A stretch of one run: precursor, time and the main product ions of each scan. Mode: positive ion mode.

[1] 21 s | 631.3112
155.064 32
173.074 33
186.987 43
217.099 62
261.124 12
268.988 100
345.141 13
389.167 22
418.972 14
432.989 52
433.190 48
477.211 20
500.977 19
514.987 48
596.990 16
605.256 12
614.244 13
622.775 28

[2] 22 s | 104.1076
58.066 26
59.074 2
60.082 40
104.104 100

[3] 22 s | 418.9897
104.992 35
172.977 13
173.078 4
186.995 75
254.982 67
255.057 7
268.998 100
337.135 6
337.208 5
418.987 74

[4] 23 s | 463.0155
135.003 61
186.998 7
217.005 9
217.072 5
217.084 9
268.997 9
299.007 100
299.082 8
299.125 6
381.086 12
381.122 7
463.013 53

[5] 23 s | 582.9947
104.992 5
186.995 32
254.978 25
268.996 61
336.978 11
337.055 10
351.000 9
418.994 28
419.128 6
433.003 39
478.968 5
500.984 23
501.010 8
501.056 5
501.185 5
504.952 8
515.009 11
582.995 100

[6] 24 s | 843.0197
155.067 14
268.997 15
292.963 5
389.187 6
432.989 21
433.009 19
515.003 30
679.013 16
679.043 16
704.874 4
720.876 8
782.928 30
803.895 9
843.009 100

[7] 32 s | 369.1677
59.062 2
59.066 3
105.069 52
119.049 4
129.071 4
185.097 3
203.106 3
308.953 3
308.977 8
333.189 3
351.187 4
351.281 5
352.154 18
369.167 100

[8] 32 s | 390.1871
81.073 3
88.109 4
105.069 20
106.075 15
107.076 5
141.088 3
145.049 4
149.134 8
330.114 4
332.167 3
348.990 9
355.245 9
355.284 11
373.185 23
373.250 5
373.299 14
373.326 6
390.192 100

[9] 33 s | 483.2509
69.047 18
97.076 32
97.096 3
119.084 14
135.080 3
281.128 2
362.966 2
415.197 3
415.218 19
421.048 2
423.053 3
423.179 4
423.219 3
448.232 8
483.247 100

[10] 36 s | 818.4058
119.086 10
281.137 5
387.179 27
404.206 17
415.210 100
432.237 58
818.407 38

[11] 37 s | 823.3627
409.161 30
437.192 100
823.361 40

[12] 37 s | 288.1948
95.088 3
120.103 5
123.116 3
133.100 4
135.116 3
190.085 3
191.094 6
206.117 42
214.254 3
217.192 10
229.216 3
235.204 14
247.178 12
253.179 4
253.216 31
271.146 3
271.227 26
288.195 100

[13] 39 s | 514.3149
83.088 1
100.113 13
119.086 6
135.080 2
281.138 1
415.210 12
514.314 100

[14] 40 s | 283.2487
59.064 65
84.082 12
102.970 32
114.962 100
157.098 11
162.989 33
163.031 20
171.024 60
177.128 13
180.970 20
223.045 21
223.076 13
223.104 14
227.085 48
247.168 13
247.221 14
265.190 11
265.217 12

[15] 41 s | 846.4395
119.085 9
281.137 5
415.210 100
432.236 48
846.437 37

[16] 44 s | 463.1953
59.064 24
119.080 1
147.060 1
298.943 3
340.860 2
341.006 3
342.014 8
358.925 1
405.009 1
418.218 3
418.913 1
419.023 1
428.150 1
430.078 7
445.236 2
446.119 10
446.226 2
463.195 100

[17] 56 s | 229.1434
59.065 22
95.087 6
95.964 14
109.099 8
123.078 8
127.956 24
147.118 8
151.071 9
157.096 14
168.987 11
169.087 16
173.122 12
176.150 15
187.144 24
188.014 9
211.135 8
212.151 13
229.147 100

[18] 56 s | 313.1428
91.055 72
149.022 100
205.085 34
239.072 6
278.221 5
296.233 10
313.142 49

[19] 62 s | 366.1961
88.113 100
201.045 5
223.106 4
279.093 49
366.202 19

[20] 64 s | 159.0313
54.988 14
55.022 4
71.953 7
79.055 4
81.070 5
95.087 4
97.066 26
98.975 100
141.090 29
159.032 9

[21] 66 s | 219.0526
54.989 4
98.976 100
158.998 30
159.033 32
203.140 10
219.052 8

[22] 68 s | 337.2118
59.064 100
123.079 5
201.046 7
216.946 14
279.095 27
337.212 80

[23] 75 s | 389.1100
59.063 5
133.016 5
149.044 31
167.052 8
207.032 91
223.061 100
225.041 6
263.018 8
265.024 11
266.992 11
269.070 5
281.051 91
297.082 52
355.072 15
371.102 9
372.237 8
372.322 7
389.111 26

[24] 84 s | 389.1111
149.046 31
191.003 6
207.033 100
209.013 11
223.063 95
248.988 9
265.017 8
266.997 10
281.051 94
297.084 47
345.019 7
355.051 9
355.071 13
371.098 8
371.251 7
372.231 12
372.307 10
389.111 30

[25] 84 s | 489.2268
59.065 5
88.114 3
105.070 25
119.051 2
249.118 5
293.094 6
369.146 4
369.166 4
383.145 1
392.340 3
406.970 1
428.840 3
428.973 1
429.046 11
429.257 1
472.329 1
472.344 10
489.227 100

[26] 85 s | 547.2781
59.063 14
119.082 1
121.059 1
133.089 2
165.090 2
177.114 1
265.165 1
291.239 2
292.228 1
404.232 5
484.927 1
486.356 1
486.977 1
530.187 2
530.379 16
530.414 2
545.545 1
547.280 100

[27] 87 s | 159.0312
54.989 12
55.023 6
56.969 5
71.955 6
95.090 6
97.065 22
98.976 100
141.091 29
159.033 8

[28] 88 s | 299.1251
57.074 6
59.065 6
96.952 14
130.938 86
153.014 8
156.103 8
180.975 7
187.000 100
238.979 5
243.064 40
245.226 5
264.235 4
281.052 6
281.241 6
282.172 10
299.128 76

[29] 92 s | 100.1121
53.044 5
55.058 82
83.087 63
100.113 100

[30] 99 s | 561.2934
59.063 11
306.254 1
500.958 1
501.106 2
501.209 1
503.232 1
520.185 1
526.373 1
544.166 1
544.384 1
559.499 1
561.293 100

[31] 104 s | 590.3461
88.113 23
146.980 4
326.962 8
327.288 8
388.988 3
400.982 8
427.316 4
473.264 16
477.047 25
481.082 4
492.350 4
495.055 3
529.372 4
530.185 5
532.336 39
555.093 3
573.385 8
590.345 100

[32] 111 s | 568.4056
184.073 14
492.343 8
510.353 100
568.407 15

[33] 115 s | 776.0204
473.258 14
492.343 8
510.353 67
532.335 100
776.010 32

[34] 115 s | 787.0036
473.261 17
532.334 100
787.006 30

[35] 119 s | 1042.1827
473.262 26
532.336 100
533.339 25
1042.183 87

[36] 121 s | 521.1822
59.064 43
104.107 3
184.071 5
473.263 8
492.351 3
510.354 27
521.182 100

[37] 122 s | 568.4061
184.072 11
492.343 6
510.354 100
568.405 22

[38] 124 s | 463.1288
149.045 10
167.055 4
207.032 33
223.063 69
265.019 6
266.999 13
281.050 100
297.082 46
341.018 7
355.069 32
371.099 37
429.088 5
445.118 13
463.130 23

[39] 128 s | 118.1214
58.069 29
72.083 22
74.064 5
86.098 100
100.112 11
101.121 13
118.122 95

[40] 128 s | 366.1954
88.113 30
201.047 10
279.093 100
349.221 6
366.190 16

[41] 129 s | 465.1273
149.052 42
207.031 49
209.030 67
223.051 28
225.069 33
281.051 69
282.049 43
283.044 100
299.073 27
357.067 49
373.097 68
404.975 31
405.214 31
420.975 38
430.083 26
431.088 26
448.116 39
465.132 41

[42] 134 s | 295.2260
125.064 18
137.059 14
139.111 14
162.099 31
171.119 17
175.114 17
194.085 18
199.024 15
201.046 30
204.102 21
212.139 25
217.191 14
221.115 34
222.124 33
236.168 20
253.164 14
277.213 100
278.184 56

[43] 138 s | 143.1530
59.063 10
60.047 1
83.000 1
83.059 1
84.082 5
97.072 1
101.109 8
102.089 3
125.063 1
125.091 1
143.153 100

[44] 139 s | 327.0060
59.061 14
59.069 7
98.984 100
152.062 23
153.062 5
153.073 10
168.056 14
174.992 63
215.026 29
228.092 11
229.100 9
233.031 18
250.999 61
251.046 19
266.986 6
310.207 20
310.236 8
327.006 96

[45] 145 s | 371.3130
59.064 100
71.086 5
88.116 39
101.063 9
102.129 13
103.134 9
111.043 14
129.054 29
143.160 6
147.064 9
147.071 5
213.093 8
259.187 6
267.001 17
310.304 7
354.207 10
354.268 15
371.316 72

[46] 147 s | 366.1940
88.113 36
201.043 10
223.109 6
279.092 100
349.294 8

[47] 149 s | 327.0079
59.063 19
98.985 100
152.061 26
153.068 28
174.990 70
175.011 9
215.023 45
226.102 7
227.084 10
233.035 21
250.999 65
251.042 23
267.048 7
267.117 7
310.180 16
310.207 10
310.230 11
327.005 93

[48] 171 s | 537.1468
207.033 9
223.061 18
266.997 19
268.987 4
281.050 15
282.049 4
355.071 70
371.101 100
372.929 4
504.107 6
519.138 7
537.151 15

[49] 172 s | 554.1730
207.032 10
223.063 33
266.998 21
281.051 25
297.082 8
355.069 78
371.100 100
519.138 7
537.146 14
554.174 30

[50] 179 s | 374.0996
73.050 8
74.046 8
88.113 26
163.078 7
177.049 12
253.965 15
268.008 32
268.994 19
269.994 18
296.042 12
356.071 13
356.941 9
357.128 22
357.218 9
358.052 17
358.068 98
374.102 100

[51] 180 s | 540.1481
223.070 22
225.044 13
281.051 34
283.025 56
327.203 16
358.063 25
372.091 33
372.966 38
374.099 33
400.980 100
415.049 37
477.863 14
477.991 19
489.057 41
505.079 92
505.105 33
523.088 50
523.127 15

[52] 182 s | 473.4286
88.078 5
88.113 89
413.259 5
473.429 100

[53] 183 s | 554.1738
207.031 7
223.063 24
266.997 15
281.050 18
297.082 6
355.068 66
371.100 100
519.138 6
537.146 11
554.173 31

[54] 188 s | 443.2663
309.207 100
383.246 11
443.264 92

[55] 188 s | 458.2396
145.977 3
145.982 3
187.989 3
205.987 2
205.999 8
295.233 2
322.175 7
324.184 37
327.286 19
384.215 5
398.216 14
399.231 2
440.235 21
458.241 100

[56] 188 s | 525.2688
213.002 6
367.280 4
391.211 17
405.231 4
465.246 100
525.269 41

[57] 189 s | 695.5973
351.306 100
580.536 24
695.596 41

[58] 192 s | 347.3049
59.063 20
88.113 21
95.081 8
98.983 28
226.980 15
252.031 16
254.004 10
255.259 16
279.100 23
288.182 10
302.977 14
312.193 11
329.018 21
329.291 100
330.002 34
330.086 11
330.183 12
347.304 35

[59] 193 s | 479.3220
59.063 22
88.113 29
89.117 6
309.208 5
383.241 4
419.219 5
443.207 2
443.265 4
479.321 100

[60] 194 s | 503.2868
309.209 52
383.247 12
443.266 100
503.290 6

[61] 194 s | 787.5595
309.204 9
383.247 7
397.292 7
401.266 4
443.263 100
635.498 8
653.490 4
727.530 40
787.561 82

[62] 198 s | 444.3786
59.063 41
102.129 2
132.140 3
185.111 3
310.216 3
315.180 3
427.293 5
427.310 2
427.331 2
427.374 5
444.377 100

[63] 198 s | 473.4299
88.113 61
301.138 5
413.264 100
414.255 7
473.428 88

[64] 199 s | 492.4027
102.128 100
251.045 16
307.107 22
363.170 52
391.280 7
411.099 5
419.234 40
475.295 78
492.401 74

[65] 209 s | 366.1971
88.113 32
201.045 7
279.092 100
349.289 6
366.196 41

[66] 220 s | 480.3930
88.113 67
89.116 26
223.060 4
281.049 5
427.350 5
445.367 10
463.130 4
463.381 19
480.395 100

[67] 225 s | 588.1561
135.062 35
326.964 48
388.983 10
403.031 15
415.034 42
465.046 20
477.050 100
481.079 22
493.081 30
553.119 11
571.123 9
588.153 67

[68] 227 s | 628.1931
207.032 7
223.063 33
241.074 5
266.999 19
281.051 21
297.082 10
341.017 21
355.069 91
371.100 100
429.089 20
445.119 35
593.156 11
611.165 8
628.191 50

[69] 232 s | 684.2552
59.062 1
74.098 20
207.030 1
267.004 1
341.018 4
355.075 5
429.088 7
429.117 1
667.189 1
667.245 1
684.251 100

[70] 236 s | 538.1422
207.032 32
223.062 84
281.050 100
297.082 22
299.060 15
503.103 9
521.116 39
538.143 40

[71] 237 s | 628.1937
207.031 4
223.063 24
266.998 14
281.049 16
297.082 8
341.016 15
355.069 82
371.100 100
429.088 15
445.118 28
593.157 9
611.167 7
628.190 85

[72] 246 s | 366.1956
88.113 31
201.045 8
279.092 100
331.257 4
349.294 6
366.198 38

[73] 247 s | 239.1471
59.053 11
77.038 8
84.083 6
88.115 6
105.034 37
110.025 10
117.089 5
127.052 10
133.086 8
152.072 7
155.046 8
163.076 100
170.077 7
180.977 5
197.090 14
197.134 8
221.091 7
222.148 8

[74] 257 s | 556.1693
207.032 20
223.063 48
225.058 12
266.999 12
281.051 66
297.082 38
299.078 14
317.087 3
355.070 46
371.100 63
371.226 8
539.146 3
556.169 100

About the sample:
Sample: material: standard lipid mix; run type: standard
Project: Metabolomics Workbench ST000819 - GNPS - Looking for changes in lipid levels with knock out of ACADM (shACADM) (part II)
